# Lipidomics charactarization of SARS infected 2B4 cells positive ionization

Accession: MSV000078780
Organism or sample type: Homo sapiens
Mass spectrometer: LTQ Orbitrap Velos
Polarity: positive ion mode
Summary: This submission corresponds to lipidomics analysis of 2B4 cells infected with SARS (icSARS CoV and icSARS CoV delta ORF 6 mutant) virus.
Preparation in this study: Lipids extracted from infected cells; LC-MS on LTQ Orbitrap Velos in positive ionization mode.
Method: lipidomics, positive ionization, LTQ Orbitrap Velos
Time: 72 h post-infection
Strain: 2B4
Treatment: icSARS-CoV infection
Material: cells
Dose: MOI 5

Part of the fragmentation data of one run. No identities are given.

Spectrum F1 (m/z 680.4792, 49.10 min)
184.1325   5; 310.2089   3; 365.2865   3; 393.4036   3; 409.1860   3; 500.5078   3; 512.4066   2; 514.5624   2; 518.5960   6; 537.6606   12; 538.6703   15; 539.6138   100; 556.6910   2; 568.4268   4; 612.8403   2; 623.5315   12; 624.4361   71; 625.1453   7; 662.0041   5; 662.6177   48; 663.5727   23; 672.0251   2

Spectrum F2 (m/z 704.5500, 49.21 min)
184.0169   13; 184.9695   2; 339.2809   4; 340.2850   6; 341.2834   4; 364.2558   15; 365.2686   22; 366.2714   13; 392.3089   1; 393.3187   2; 394.3424   1; 563.5831   100; 564.3856   4; 686.6028   9

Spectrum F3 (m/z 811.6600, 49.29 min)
184.0640   100; 185.0686   3; 606.6184   1; 626.6110   2; 627.6302   16; 628.6353   16; 751.6382   93; 752.6382   94; 753.8024   3; 793.7729   18

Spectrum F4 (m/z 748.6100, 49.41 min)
184.0439   100; 185.0331   25; 186.0307   10; 364.2703   30; 385.2794   13; 390.2827   1; 607.6002   1; 730.5880   6

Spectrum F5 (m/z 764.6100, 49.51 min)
124.9998   1; 184.0731   100; 185.0767   23; 186.0775   11

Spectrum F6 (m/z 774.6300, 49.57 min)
184.0483   100; 185.0164   16; 186.0090   5; 385.3807   2; 390.3096   5; 414.2805   2; 481.2587   1; 633.5981   7; 650.7637   1; 651.5877   3; 731.5727   34; 756.5948   1

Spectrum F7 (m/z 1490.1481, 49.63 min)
702.7505   3; 718.6722   13; 720.7046   10; 730.6567   5; 732.6726   22; 734.7178   5; 744.7463   60; 745.7220   5; 746.6785   100; 758.7612   35; 760.7101   11; 770.6494   12; 771.7252   3; 772.6879   49; 774.7487   2; 784.8082   5; 786.7825   9; 831.7722   3; 901.9412   4; 927.7515   9; 929.7748   3; 1431.2091   8

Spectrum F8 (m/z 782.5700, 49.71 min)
184.0407   57; 184.8096   2; 388.3419   1; 389.3124   1; 390.3287   2; 392.3401   1; 393.3194   3; 394.3481   4; 395.3283   3; 577.6281   2; 599.5851   17; 613.6331   3; 627.6239   9; 639.6442   3; 640.7017   5; 641.6668   45; 722.7510   13; 723.5930   100; 724.5652   2; 764.6455   2

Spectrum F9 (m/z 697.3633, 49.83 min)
209.1199   1; 223.1185   1; 305.2873   18; 311.3536   3; 323.3219   100; 340.0060   24; 573.6218   1; 599.6281   1; 641.5198   5; 679.3353   5; 680.3608   69

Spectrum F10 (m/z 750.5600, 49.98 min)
184.0446   8; 185.0307   4; 186.0257   2; 266.2620   3; 292.3094   1; 359.2479   10; 361.2929   14; 364.2700   100; 365.2610   7; 366.3404   3; 386.3126   2; 387.3015   49; 390.3000   56; 391.2917   1; 392.3080   30; 414.3555   2; 510.3893   1; 609.5879   19; 627.6712   1; 707.5665   25; 732.6027   29

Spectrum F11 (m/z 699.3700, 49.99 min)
151.1173   2; 165.1707   1; 209.2530   1; 305.2821   15; 306.3329   6; 323.3445   95; 324.3534   41; 340.0205   15; 341.1566   7; 342.0982   16; 437.1672   1; 640.7719   2; 643.4604   4; 680.7121   5; 681.6992   14; 682.4011   100; 683.1468   1

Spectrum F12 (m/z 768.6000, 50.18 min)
184.0415   28; 184.9230   1; 341.3098   1; 378.3017   1; 379.2985   2; 613.5956   1; 627.5890   100; 628.3889   4; 708.6342   1; 709.5894   14; 725.5969   6

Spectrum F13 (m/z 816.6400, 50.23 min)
184.0442   100; 185.0071   21; 186.0411   5; 385.3435   1; 432.3686   6; 550.4856   1; 605.6088   1; 631.6471   10; 675.6970   2; 757.5986   10; 773.6467   2; 798.7796   1

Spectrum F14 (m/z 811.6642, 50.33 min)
184.0460   100; 184.9301   6; 626.7355   2; 627.6102   13; 628.6103   12; 656.7245   2; 670.5555   1; 751.6094   83; 752.6116   60; 753.6415   1; 793.7150   18

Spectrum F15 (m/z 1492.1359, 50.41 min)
518.4241   4; 605.7157   11; 718.7161   9; 721.4302   8; 732.7437   58; 734.7404   8; 745.7516   6; 746.6713   100; 747.5687   20; 748.6616   8; 758.6930   17; 760.7177   79; 761.6641   6; 762.8411   4; 772.8298   11; 774.8464   5; 786.6516   8; 787.3375   4; 789.0175   5; 820.0608   4; 943.6982   7; 1433.3828   4

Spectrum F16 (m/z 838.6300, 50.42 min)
184.0352   89; 184.9952   5; 526.4592   1; 551.6065   2; 552.5375   2; 565.5682   2; 627.6660   1; 651.6714   1; 652.7121   3; 653.6264   100; 654.6077   4; 655.6405   2; 707.6382   1; 721.7173   1; 740.7173   1; 778.6597   14; 779.6170   6; 791.7040   2; 820.6301   1; 821.5950   1

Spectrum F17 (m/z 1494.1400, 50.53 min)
606.7684   4; 706.7011   24; 720.6633   5; 732.7118   31; 733.7616   10; 734.6475   100; 735.7237   5; 746.6804   16; 747.7500   24; 748.6691   28; 760.0785   5; 760.7351   100; 761.6605   24; 762.7535   30; 774.7341   22; 775.6294   6; 776.6903   7; 788.7617   29; 802.7910   4; 917.7609   4; 943.7789   7; 1435.3102   12

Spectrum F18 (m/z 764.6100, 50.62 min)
124.9997   4; 184.0731   100; 185.0767   24; 186.0775   12; 187.0816   1; 264.2678   2

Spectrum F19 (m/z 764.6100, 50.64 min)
184.0373   100; 185.0363   26; 186.0327   12; 187.0630   1; 264.2991   2; 378.2777   7; 387.3590   3; 579.6163   1; 584.7139   4; 623.5364   15; 721.6112   2; 746.7499   2; 764.6141   1

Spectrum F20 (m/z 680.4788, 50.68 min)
184.0862   13; 185.1533   5; 262.2023   8; 297.3087   4; 311.2927   23; 340.1618   4; 369.4299   5; 370.4336   9; 409.3126   4; 474.3569   4; 537.5223   6; 539.6533   9; 568.4214   9; 608.5604   4; 623.4615   19; 624.4644   100; 625.5002   6; 644.7676   4; 645.7422   4; 662.5460   60; 663.4969   24; 668.7272   6

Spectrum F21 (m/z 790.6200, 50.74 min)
184.0380   100; 185.0285   22; 186.0021   7; 262.2277   2; 385.3616   2; 406.3207   4; 506.3514   1; 525.4984   1; 605.6153   19; 610.6339   5; 628.6483   1; 649.5698   5; 731.5850   2; 747.5746   1; 772.6286   1

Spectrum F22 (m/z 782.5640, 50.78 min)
184.0222   48; 184.8025   1; 390.3204   1; 391.3705   1; 392.2852   1; 418.3492   1; 419.3448   1; 420.2813   1; 577.5723   2; 599.5571   15; 613.6119   3; 627.5846   5; 639.6342   3; 640.6917   6; 641.6329   35; 722.7404   4; 723.5591   100; 724.5214   2; 764.7034   2

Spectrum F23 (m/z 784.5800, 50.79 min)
184.0386   100; 184.9156   5; 599.5882   2; 600.5692   3; 601.5990   6; 629.6041   6; 643.6559   73; 723.5775   2; 724.5909   27; 725.5762   40; 726.4548   1; 741.5785   9

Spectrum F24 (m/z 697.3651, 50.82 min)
223.1173   1; 305.2933   17; 323.3069   100; 324.3647   1; 339.9999   24; 641.5638   1; 678.7864   1; 680.3111   77

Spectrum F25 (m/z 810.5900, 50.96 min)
184.0148   70; 184.9384   4; 526.2908   1; 537.5700   2; 551.6002   1; 605.6254   1; 625.5793   10; 626.5910   2; 627.5884   20; 629.7146   3; 630.7616   1; 655.6142   3; 669.6187   7; 750.6145   13; 751.5898   100; 752.6760   2; 792.5602   2

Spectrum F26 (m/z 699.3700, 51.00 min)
211.1745   2; 280.3518   19; 281.3421   11; 294.3619   6; 305.2835   18; 307.3831   9; 312.3431   3; 323.3240   93; 324.2933   42; 325.3489   44; 340.0844   12; 341.0523   7; 342.0815   15; 364.3827   2; 475.3388   2; 518.6584   2; 519.6021   5; 537.7201   3; 600.5736   3; 643.5543   12; 681.6706   27; 682.4971   100

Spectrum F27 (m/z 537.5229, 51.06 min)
99.0777   4; 113.1205   4; 123.1113   4; 127.1638   7; 137.1422   3; 141.1194   9; 155.0999   13; 169.1427   10; 183.1798   4; 225.1794   25; 239.2330   11; 263.2719   15; 281.2297   76; 282.0727   10; 297.2650   17; 299.2954   5; 481.3586   6; 504.1841   31; 505.2203   6; 518.5146   4; 520.0948   100; 521.1542   18

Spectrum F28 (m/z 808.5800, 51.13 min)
184.0656   100; 185.0032   2; 390.4018   4; 391.3488   3; 392.4065   2; 418.4038   2; 535.6052   2; 537.5496   6; 549.6523   2; 616.6859   2; 623.7437   2; 625.6096   15; 628.6766   28; 630.8055   2; 639.6855   7; 646.7690   12; 653.6970   2; 667.6677   14; 748.7969   5; 749.6290   73; 750.7013   4; 790.6533   11

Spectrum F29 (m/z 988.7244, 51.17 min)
337.2930   11; 564.4610   10; 575.7358   11; 605.0026   15; 605.8084   22; 619.7864   14; 626.5729   12; 627.5925   22; 646.6017   23; 657.9534   17; 681.8646   12; 690.0159   29; 713.8096   12; 826.6939   26; 852.5938   16; 875.7158   21; 933.1885   10; 934.8574   17; 952.8116   9; 969.7788   19; 970.7952   100; 971.9448   26

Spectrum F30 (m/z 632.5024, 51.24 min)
264.3070   17; 265.2301   38; 266.2385   10; 267.2955   8; 275.2183   7; 291.3159   9; 293.2454   29; 294.2661   7; 321.2789   9; 341.3837   14; 342.3158   10; 347.2882   18; 349.3103   14; 447.2853   28; 503.2709   100; 557.5545   16; 558.7477   17; 559.4478   29; 577.5102   18; 613.6580   25; 614.7110   61; 615.5250   44

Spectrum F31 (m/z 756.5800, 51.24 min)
93.0699   2; 95.0854   5; 107.0853   2; 109.1013   3; 121.1012   2; 123.1165   2; 125.0000   2; 146.9816   10; 184.0731   100; 294.3156   3; 295.3188   4; 296.3212   2; 363.2888   18; 364.2920   34; 365.2953   21; 392.2936   5; 392.3157   4; 393.2958   6; 394.2981   4; 551.4863   2; 573.4796   4; 697.5139   2

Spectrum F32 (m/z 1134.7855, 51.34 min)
498.4067   1; 510.4236   2; 606.6319   1; 612.9476   2; 629.7025   3; 630.7728   35; 648.5464   7; 713.3832   1; 768.7999   1; 774.8860   1; 792.8624   6; 794.7087   1; 810.8392   3; 864.9382   2; 954.8452   10; 972.8132   10; 1088.5245   2; 1116.8624   100; 1117.6002   6; 1118.3113   1; 1134.7804   3

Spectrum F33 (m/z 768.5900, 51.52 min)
184.0408   28; 341.3031   1; 390.2881   2; 406.3382   2; 407.3375   3; 408.3329   2; 588.6462   1; 613.6076   1; 627.5917   100; 628.3279   4; 708.5749   1; 709.6082   16; 725.5776   8; 750.6287   2

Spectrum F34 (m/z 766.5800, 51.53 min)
184.0339   25; 308.3488   2; 361.2918   24; 378.2944   5; 389.3262   2; 392.3250   2; 406.3408   100; 526.3702   3; 585.6433   2; 611.6205   1; 625.5698   67; 626.2342   2; 707.5862   10; 723.5691   2; 748.6369   15; 749.5543   1

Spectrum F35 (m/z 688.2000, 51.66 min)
91.0572   14; 149.0447   37; 151.0416   15; 167.0556   14; 221.0843   27; 222.0835   13; 223.0800   24; 225.0427   23; 227.0392   23; 239.0956   15; 287.0058   26; 342.0175   17; 343.0147   44; 344.0158   16; 345.0139   20; 357.0664   37; 358.0687   16; 359.0297   40; 360.0284   34; 361.0252   100; 362.0261   50; 363.0229   41

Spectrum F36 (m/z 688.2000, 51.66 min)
221.1249   2; 223.1439   2; 341.0070   5; 342.0111   6; 343.0051   18; 344.0161   8; 345.0341   9; 355.0549   6; 356.0815   7; 357.0724   21; 358.1365   10; 359.0884   10; 429.1307   15; 430.1092   22; 431.1111   100; 432.1185   55; 433.1106   95; 447.1777   3; 448.1565   2; 449.2025   3; 655.1982   3; 670.9567   3

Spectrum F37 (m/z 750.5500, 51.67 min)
184.0146   6; 185.0282   2; 186.0220   2; 266.3047   3; 292.2769   1; 359.2640   9; 361.2704   15; 364.2675   100; 365.2560   6; 366.2531   2; 385.3366   1; 386.3262   2; 387.2924   50; 390.2784   56; 391.1089   1; 392.3088   29; 510.3859   1; 607.6405   2; 609.5940   22; 626.6746   2; 707.5590   5; 732.6104   31

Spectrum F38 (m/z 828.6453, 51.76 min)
184.0375   100; 184.9833   3; 186.0435   2; 309.3777   1; 504.4460   1; 564.4961   3; 627.6332   2; 628.7486   3; 629.6146   30; 643.5967   8; 645.6281   2; 666.7547   4; 687.7459   3; 768.8497   5; 769.6083   11; 770.7270   2; 785.6906   4; 786.7538   1; 793.3067   1; 810.8242   4; 811.6423   2

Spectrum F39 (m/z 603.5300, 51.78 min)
135.1451   7; 149.1588   7; 151.1746   5; 163.1770   5; 165.1050   4; 177.1694   3; 245.2080   6; 247.2172   20; 263.2016   13; 264.2349   18; 265.2346   100; 267.3036   6; 319.2711   12; 321.2621   21; 323.3907   3; 339.3084   8; 341.2742   35; 529.5496   23; 547.4799   10; 584.7675   4; 585.6339   11; 586.6721   4

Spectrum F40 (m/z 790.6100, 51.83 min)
184.0242   38; 185.0211   10; 186.0278   3; 406.3146   2; 604.6868   1; 605.5999   100; 606.3150   4; 610.6638   2; 649.5694   10; 731.6648   3; 747.6725   1

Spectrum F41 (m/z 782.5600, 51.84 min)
184.0206   35; 364.3324   1; 389.3122   4; 390.3275   8; 391.3033   6; 392.3048   14; 393.2918   19; 394.3062   10; 577.5978   1; 599.5610   19; 602.6476   4; 620.7520   2; 627.5928   3; 639.7063   1; 640.6326   2; 641.6370   30; 722.6450   2; 723.5584   100; 724.4415   2; 725.5849   1; 763.6929   1; 764.6732   5

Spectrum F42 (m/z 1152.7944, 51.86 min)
570.4319   1; 648.6589   25; 650.5159   1; 666.6989   100; 667.3733   3; 768.8710   1; 828.8380   18; 990.8884   21; 1134.9647   3

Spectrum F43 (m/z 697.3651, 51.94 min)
305.3150   17; 311.3850   6; 312.2915   2; 323.3228   100; 339.9702   24; 551.6691   3; 573.6047   5; 577.6990   1; 585.5828   4; 599.6382   4; 623.5450   2; 641.5322   45; 678.6066   4; 680.2811   76; 680.8949   2

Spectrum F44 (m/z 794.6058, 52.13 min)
184.0094   53; 184.9792   2; 406.3372   1; 526.3761   2; 589.6569   1; 611.5887   3; 614.6503   6; 632.6603   2; 639.6247   3; 652.8385   1; 653.6119   33; 734.7667   2; 735.5812   100; 736.2695   3; 751.6707   1

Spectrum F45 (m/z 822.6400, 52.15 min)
184.0208   100; 184.9700   4; 395.4065   1; 508.4414   2; 510.4205   1; 523.5952   2; 549.5107   3; 551.5639   4; 554.3898   6; 577.5892   1; 637.6882   3; 639.6329   2; 681.6476   83; 762.6250   9; 763.6339   19; 804.7115   1; 805.7253   1

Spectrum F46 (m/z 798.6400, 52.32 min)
184.0179   100; 184.9365   5; 459.2446   2; 460.2567   1; 504.3790   2; 510.4250   1; 532.4332   2; 613.6681   2; 657.6455   35; 737.5482   1; 738.6212   12; 739.5710   11; 755.6196   2; 780.6337   1

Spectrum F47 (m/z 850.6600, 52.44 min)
184.0143   100; 184.9933   12; 185.9821   2; 539.4995   1; 551.5637   3; 577.6440   5; 579.6838   1; 651.5677   4; 667.6780   1; 709.6756   9; 719.6544   1; 768.6700   2; 782.7128   3; 790.6464   1; 791.6776   3; 832.5184   1; 833.5009   1

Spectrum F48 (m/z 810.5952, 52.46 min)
184.0242   65; 184.9336   4; 524.4710   1; 537.6091   4; 551.6039   1; 625.5972   16; 626.7170   2; 627.6303   16; 628.6268   1; 629.6612   4; 630.7394   6; 641.6987   1; 647.7767   2; 648.7178   10; 655.6600   3; 669.6639   9; 687.7143   2; 749.6507   1; 750.5999   13; 751.5889   100; 752.6176   3; 792.7418   2

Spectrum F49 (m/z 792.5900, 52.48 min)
184.0387   78; 184.9561   5; 387.3950   5; 406.3268   14; 420.4078   2; 432.3525   2; 521.5476   2; 526.3827   2; 552.4595   2; 605.6488   6; 606.6312   8; 607.6348   43; 609.6943   1; 612.6640   1; 630.7198   1; 637.6464   2; 651.6028   100; 652.5042   2; 732.6334   2; 733.6002   10; 749.5988   2; 774.6389   5

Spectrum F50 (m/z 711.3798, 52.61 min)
165.1026   1; 237.2137   2; 292.3188   2; 311.2697   1; 319.3774   20; 336.4170   1; 337.3109   100; 338.0859   1; 339.9749   25; 475.3161   1; 564.4955   3; 565.5939   8; 575.6251   3; 586.5557   3; 587.5994   4; 590.6464   2; 591.7236   1; 599.4084   1; 611.0984   2; 655.5330   15; 692.7377   3; 694.2736   71

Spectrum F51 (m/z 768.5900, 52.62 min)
184.0016   32; 184.8764   1; 341.3115   1; 364.2681   2; 377.3241   1; 378.3121   2; 392.2896   3; 406.3252   2; 627.5854   100; 628.6752   1; 708.6428   2; 709.5770   28; 725.5806   4; 750.6429   2

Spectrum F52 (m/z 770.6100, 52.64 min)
184.0129   100; 184.9125   5; 186.0006   1; 502.3918   2; 504.3656   4; 506.4500   1; 615.7047   2; 627.6085   4; 628.5973   5; 629.6125   87; 630.4541   2; 710.6068   11; 711.6005   24; 727.5338   5; 752.5494   2; 753.5961   1

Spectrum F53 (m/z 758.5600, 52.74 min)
184.0422   100; 184.9058   3; 339.2798   1; 340.4001   2; 341.3000   1; 367.2848   3; 368.3309   5; 369.3669   3; 390.3067   11; 391.2966   16; 392.3205   9; 418.3309   4; 419.4116   7; 420.3188   5; 504.3910   1; 589.5900   2; 596.6559   10; 603.6882   1; 617.6655   11; 698.6526   1; 699.5909   1; 740.6277   8

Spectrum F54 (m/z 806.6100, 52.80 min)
184.0158   17; 294.3128   4; 361.2650   12; 385.2568   7; 386.2737   13; 387.2717   8; 389.3185   5; 390.2625   2; 392.2850   100; 415.3103   52; 418.3287   12; 420.3358   27; 421.3273   39; 422.3372   24; 446.3677   74; 535.5574   2; 607.6797   2; 665.6516   22; 747.5575   6; 762.5331   2; 787.7290   2; 788.6677   34

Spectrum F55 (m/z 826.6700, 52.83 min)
184.0336   100; 185.0100   12; 185.9691   3; 442.3268   3; 505.3450   2; 627.5731   98; 641.6607   5; 646.6137   6; 664.7502   2; 684.9538   3; 685.6530   24; 686.5667   2; 703.6055   6; 725.5734   2; 766.6965   7; 767.5944   16; 768.5527   3; 783.6056   51; 784.7025   13; 808.6779   26; 809.6435   4; 826.6773   8

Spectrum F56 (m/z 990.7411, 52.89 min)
341.2491   2; 386.1603   2; 583.7102   2; 648.7222   6; 665.5438   2; 666.6823   100; 667.5461   5; 668.6055   3; 689.7300   7; 717.8901   3; 808.6989   3; 812.4918   2; 828.7249   18; 829.5353   4; 849.8534   3; 906.7057   2; 908.7480   3; 930.8988   4; 954.6866   2; 972.8715   23; 973.9626   8; 979.4957   7

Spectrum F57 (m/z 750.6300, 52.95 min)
104.1071   1; 124.9999   2; 184.0732   100; 185.0769   25; 186.0776   11

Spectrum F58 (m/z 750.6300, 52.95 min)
184.0274   100; 185.0200   28; 186.0342   10; 266.3074   1; 359.2581   3; 361.2645   4; 364.2598   34; 365.2568   2; 387.2861   18; 390.2707   18; 392.2920   9; 511.3889   1; 609.5923   6; 626.7099   1; 707.5566   2; 732.5943   12

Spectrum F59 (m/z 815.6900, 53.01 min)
184.0164   100; 185.0076   23; 185.9883   6; 630.6378   6; 755.6306   2; 756.6013   3; 796.7757   11; 797.7663   22

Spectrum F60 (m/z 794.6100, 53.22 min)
184.0501   100; 184.8851   5; 378.3018   5; 389.3377   4; 406.3423   12; 417.4486   3; 432.4426   1; 508.4902   2; 523.5495   2; 526.4294   4; 589.6215   1; 609.6554   1; 611.6955   2; 614.7307   2; 639.7070   2; 652.8035   1; 653.6454   63; 654.5707   2; 735.6130   77; 736.5217   2; 751.6932   2; 776.7068   5

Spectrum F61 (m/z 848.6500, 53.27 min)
184.0107   100; 184.8910   4; 536.5638   3; 538.4683   2; 549.5262   5; 551.5386   2; 552.3866   5; 575.5765   4; 577.6092   6; 643.7351   1; 649.6286   2; 662.6638   2; 663.6974   8; 665.7281   2; 707.6540   23; 747.6053   3; 787.7241   2; 788.6393   23; 789.6948   33; 790.6786   5; 830.6885   3; 831.8392   4

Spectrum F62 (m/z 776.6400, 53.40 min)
184.0155   100; 185.0139   26; 186.0262   7; 385.2784   2; 390.2495   1; 392.2881   6; 511.4460   1; 652.6494   22; 758.6740   2; 776.6440   2

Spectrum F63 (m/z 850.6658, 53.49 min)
184.0415   100; 185.0365   3; 551.6240   2; 564.4131   2; 577.5349   3; 651.6258   3; 667.7166   2; 668.7283   1; 709.6993   12; 768.7744   1; 782.6652   2; 790.7722   3; 791.7414   3; 792.6701   5; 832.6526   1
